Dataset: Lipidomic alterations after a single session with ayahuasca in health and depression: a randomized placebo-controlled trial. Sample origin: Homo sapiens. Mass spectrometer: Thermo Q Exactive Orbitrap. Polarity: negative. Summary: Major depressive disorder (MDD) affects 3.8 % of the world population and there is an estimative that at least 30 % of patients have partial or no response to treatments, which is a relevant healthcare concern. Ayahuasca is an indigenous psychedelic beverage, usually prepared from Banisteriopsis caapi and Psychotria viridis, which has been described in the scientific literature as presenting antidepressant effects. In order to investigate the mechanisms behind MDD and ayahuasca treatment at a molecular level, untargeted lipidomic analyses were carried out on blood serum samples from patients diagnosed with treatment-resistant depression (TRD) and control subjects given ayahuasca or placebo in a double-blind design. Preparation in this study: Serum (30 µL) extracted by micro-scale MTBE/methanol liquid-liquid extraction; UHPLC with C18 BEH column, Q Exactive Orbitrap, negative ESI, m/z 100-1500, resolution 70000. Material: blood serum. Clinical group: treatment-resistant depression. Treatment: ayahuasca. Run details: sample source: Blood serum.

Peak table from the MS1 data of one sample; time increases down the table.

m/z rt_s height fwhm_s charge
269.0130 595 1.2e5 8 -
448.3356 595 1.0e5 6 -
289.1294 595 1.0e5 12 -
341.2700 595 9.3e4 11 -
509.3158 596 1.6e5 17 -
216.9889 596 1.4e5 7 -
173.1183 596 1.3e5 16 -
252.9788 596 1.2e5 14 -
278.0008 596 1.1e5 9 -
411.3481 596 9.5e4 6 -
407.2825 596 1.2e5 6 -
403.2335 596 1.2e5 18 -
463.3283 596 1.1e5 4 -
141.0535 596 1.0e5 11 -
686.5684 597 1.7e5 40 -
640.2658 597 1.7e5 22 -
637.3058 597 1.6e5 32 -
681.3020 597 1.4e5 12 -
283.1552 597 1.1e5 6 -
313.9310 598 2.9e5 56 -
209.9690 598 1.8e5 57 -
645.5527 598 3.0e5 9 1
217.0891 598 1.7e5 11 -
200.1737 598 1.5e5 28 -
672.5808 598 1.5e5 6 -
314.9155 598 1.1e5 6 -
315.1813 598 9.7e4 11 -
445.3687 599 3.2e5 5 -
228.0452 599 2.5e5 27 -
202.9969 599 2.2e5 15 -
215.1289 599 1.8e5 38 -
677.6085 599 1.4e5 8 -
711.3027 599 1.2e5 7 -
491.3413 600 4.7e5 5 -
653.5837 600 2.5e5 14 -
583.3811 600 2.2e5 12 -
389.1818 600 1.5e5 35 -
301.0107 601 1.7e5 39 -
301.0777 601 1.5e5 17 -
285.2707 601 1.5e5 12 -
574.9652 601 1.2e5 4 -
644.5583 601 4.1e5 7 -
698.3286 601 1.5e5 17 -
325.3113 601 1.4e5 7 -
475.2548 601 1.4e5 4 -
194.9280 601 1.3e5 6 -
149.0095 601 1.2e5 9 -
471.2808 602 1.7e5 16 -
453.2989 602 1.7e5 6 -
407.2653 602 1.7e5 11 -
229.0447 602 1.5e5 17 -
445.2436 602 1.3e5 14 -
661.3477 602 1.3e5 5 -
558.3017 602 1.3e5 9 -
141.0921 602 1.2e5 5 -
346.8787 602 1.2e5 7 -
407.2824 603 2.0e5 6 -
248.0800 603 1.4e5 19 -
315.9275 603 1.4e5 9 -
417.2497 603 9.1e4 6 -
137.0274 604 4.2e5 14 -
478.9851 604 1.3e5 10 -
255.1238 604 1.2e5 6 -
465.2799 604 2.7e5 8 -
271.2282 604 1.7e5 92 -
407.1865 604 1.2e5 9 -
194.9886 605 1.5e5 25 -
866.5917 605 1.3e5 9 -
619.5669 605 1.2e5 23 -
361.2233 605 1.0e5 9 -
393.2678 606 1.5e5 7 -
621.3039 606 3.8e5 8 1
243.1601 606 1.8e5 14 -
512.3292 606 1.7e5 9 -
531.2842 606 1.5e5 5 -
473.2783 606 1.5e5 8 -
490.2508 606 1.5e5 13 -
472.9168 606 1.4e5 9 -
486.3100 607 2.2e5 13 -
563.2847 607 2.1e5 14 -
804.2624 607 1.8e5 13 -
245.1030 607 1.8e5 7 -
213.0154 607 1.3e5 8 -
239.1288 608 2.1e5 29 -
671.2949 608 1.9e5 17 -
364.8890 608 1.8e5 14 -
661.3478 608 1.5e5 4 -
141.0111 609 3.2e5 19 -
243.1237 609 2.3e5 24 -
448.3354 609 1.7e5 8 -
561.3260 609 3.3e5 22 -
733.5673 609 2.6e5 4 -
287.9117 609 2.0e5 27 -
343.1762 609 1.9e5 16 -
156.9984 609 1.7e5 62 -
285.2072 609 1.6e5 62 -
227.1653 609 1.6e5 64 -
345.1555 609 1.6e5 8 -
178.1237 609 1.5e5 10 -
403.2337 609 1.1e5 6 -
431.2285 610 2.3e5 11 -
100.9336 610 1.7e5 28 -
200.1737 610 1.7e5 9 -
698.3289 610 1.4e5 6 -
503.2860 610 1.4e5 13 -
447.3334 611 4.9e5 25 -
409.4049 611 3.5e5 28 -
401.9998 611 2.0e5 5 -
634.3276 611 1.6e5 6 -
762.6007 611 1.5e5 4 -
359.2075 611 1.5e5 9 -
229.1079 611 1.4e5 11 -
276.9314 611 1.3e5 4 -
301.1293 611 1.3e5 32 -
137.0274 611 4.9e5 6 -
371.1705 611 1.7e5 14 -
621.5821 612 2.1e5 23 -
202.9968 612 2.0e5 14 -
828.2819 612 1.9e5 10 -
534.8213 612 1.6e5 4 -
473.2796 612 1.6e5 4 -
490.2505 613 2.0e5 8 -
241.1446 613 1.8e5 74 -
375.2027 613 1.7e5 22 -
268.9015 613 1.6e5 16 -
389.0766 614 4.0e5 48 -
144.0454 614 3.0e5 24 -
271.1189 614 2.4e5 21 -
368.3616 614 2.1e5 9 -
562.2892 614 1.6e5 19 -
378.9851 614 1.6e5 5 -
689.3097 614 1.4e5 7 -
643.3554 614 4.0e5 40 -
393.2680 614 2.7e5 8 -
465.3349 614 2.1e5 10 -
369.3010 614 1.8e5 6 -
465.0406 614 1.7e5 26 -
661.5256 614 1.7e5 14 -
537.2919 614 1.7e5 8 -
180.0666 614 1.6e5 38 -
328.8846 614 1.6e5 4 -
445.2433 614 1.6e5 10 -
510.3548 615 4.3e5 18 -
501.4164 615 3.1e5 5 -
257.1031 615 2.2e5 16 -
300.9121 615 2.1e5 6 -
271.2282 615 2.1e5 14 -
216.9887 615 2.0e5 16 -
376.8910 615 1.8e5 8 -
380.0328 616 3.4e5 63 -
209.9340 616 1.7e5 11 -
254.9064 616 1.6e5 7 -
341.1960 616 1.5e5 3 -
141.0110 617 3.8e5 10 -
465.2799 618 4.1e5 8 -
387.2028 618 2.7e5 20 -
661.3474 618 2.4e5 7 -
347.1711 618 1.6e5 6 -
423.4208 619 4.5e5 19 -
217.0137 619 4.2e5 23 -
417.3223 619 4.0e5 10 -
200.9451 619 3.0e5 24 -
644.3572 619 2.6e5 28 -
353.3425 619 2.6e5 20 -
766.3424 619 2.6e5 18 -
437.0255 619 2.5e5 27 -
319.0339 619 2.4e5 20 -
330.9470 619 2.3e5 10 -
469.3113 619 2.3e5 11 -
229.1079 619 2.1e5 4 -
311.2955 619 2.3e5 22 -
521.2774 619 2.1e5 6 -
397.9309 619 2.0e5 6 -
259.1187 619 1.9e5 30 -
224.9929 620 2.3e5 10 -
269.0130 621 2.3e5 10 -
213.0257 621 3.8e5 95 -
684.5976 621 3.3e5 24 -
318.0368 621 3.2e5 25 -
183.0330 621 3.0e5 26 -
228.2049 621 2.7e5 36 -
415.2337 621 2.4e5 32 -
245.1031 621 2.0e5 13 -
283.1916 621 1.7e5 23 -
688.3109 622 4.1e5 33 -
185.0819 622 2.9e5 12 -
300.9123 622 2.7e5 25 -
437.2764 622 2.6e5 28 -
391.3159 622 2.6e5 10 -
156.9984 622 2.4e5 12 -
357.1920 622 2.4e5 9 -
430.8359 622 1.9e5 10 -
572.8768 623 3.8e5 19 -
336.9519 623 3.1e5 45 -
199.0977 623 2.4e5 25 -
402.9982 623 1.7e5 6 -
537.3812 624 4.4e5 28 -
922.5790 624 3.1e5 21 -
973.7830 624 3.0e5 4 -
415.8868 624 2.8e5 7 -
